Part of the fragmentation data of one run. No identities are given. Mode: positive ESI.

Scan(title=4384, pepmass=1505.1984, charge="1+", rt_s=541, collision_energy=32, ions=[(184.0727, 100), (759.6378, 52), (124.9994, 11), (760.6408, 2), (785.6527, 2)])

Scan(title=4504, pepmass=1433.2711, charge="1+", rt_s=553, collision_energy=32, ions=[(184.0728, 100), (787.6711, 37), (124.9996, 10), (217.2300, 3), (300.9860, 3), (788.6758, 2), (813.6821, 2)])

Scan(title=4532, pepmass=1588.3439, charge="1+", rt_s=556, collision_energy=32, ions=[(184.0728, 100), (124.9995, 12), (185.0762, 5), (801.6846, 3), (802.6866, 3), (787.6708, 3), (1588.3402, 2), (788.6738, 2), (176.5862, 2)])

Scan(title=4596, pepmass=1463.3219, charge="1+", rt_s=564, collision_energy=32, ions=[(184.0728, 100), (816.7059, 28), (815.7013, 26), (124.9996, 12), (185.0763, 7), (599.5009, 4), (595.4716, 3), (596.4756, 2), (301.0089, 2)])

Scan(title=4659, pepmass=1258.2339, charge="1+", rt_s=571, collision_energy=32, ions=[(264.2682, 100), (618.6187, 48), (604.6021, 46), (282.2790, 12), (250.2525, 11), (252.2680, 10), (95.0853, 5), (109.1007, 5), (123.1171, 3), (184.0735, 3)])

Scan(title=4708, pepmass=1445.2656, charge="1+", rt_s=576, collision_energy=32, ions=[(264.2681, 100), (632.6345, 58), (633.6375, 46), (265.2718, 23), (282.2791, 11), (252.2684, 9), (614.6201, 3), (615.6237, 3), (301.0078, 2), (650.6428, 2)])

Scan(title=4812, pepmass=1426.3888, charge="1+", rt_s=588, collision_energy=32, ions=[(299.0613, 100), (355.0692, 95), (239.0946, 89), (429.0876, 73), (225.0424, 64), (167.0550, 54), (359.0280, 41), (221.0843, 39), (430.0880, 35), (356.0701, 34)])

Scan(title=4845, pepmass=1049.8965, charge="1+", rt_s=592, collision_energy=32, ions=[(184.0729, 100), (86.0963, 16), (1049.8870, 13), (124.9996, 10)])

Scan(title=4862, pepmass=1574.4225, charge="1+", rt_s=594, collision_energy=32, ions=[(239.0946, 100), (299.0612, 100), (355.0693, 97), (225.0425, 76), (429.0877, 69), (167.0550, 54), (359.0280, 44), (503.1062, 33), (149.0446, 33), (221.0840, 32)])

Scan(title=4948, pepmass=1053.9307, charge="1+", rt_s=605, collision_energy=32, ions=[(184.0728, 100), (1053.9291, 16), (86.0963, 16), (124.9995, 11), (769.6600, 2)])

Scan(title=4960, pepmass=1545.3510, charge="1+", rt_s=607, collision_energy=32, ions=[(575.5035, 100), (848.7712, 48), (551.5025, 36), (577.5187, 17), (109.1010, 16), (184.0725, 14), (549.4866, 11), (123.1164, 11), (263.2362, 7), (107.0847, 6)])

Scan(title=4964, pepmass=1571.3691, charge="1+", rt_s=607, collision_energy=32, ions=[(601.5184, 100), (874.7858, 100), (575.5029, 80), (577.5209, 63), (109.1010, 18), (184.0729, 16), (857.7577, 14), (121.1009, 14), (123.1165, 13), (135.1167, 10)])

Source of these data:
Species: Mus musculus
Acquired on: Thermo Q Exactive HF hybrid Orbitrap
Material: liver
Medium: standard chow diet
Title: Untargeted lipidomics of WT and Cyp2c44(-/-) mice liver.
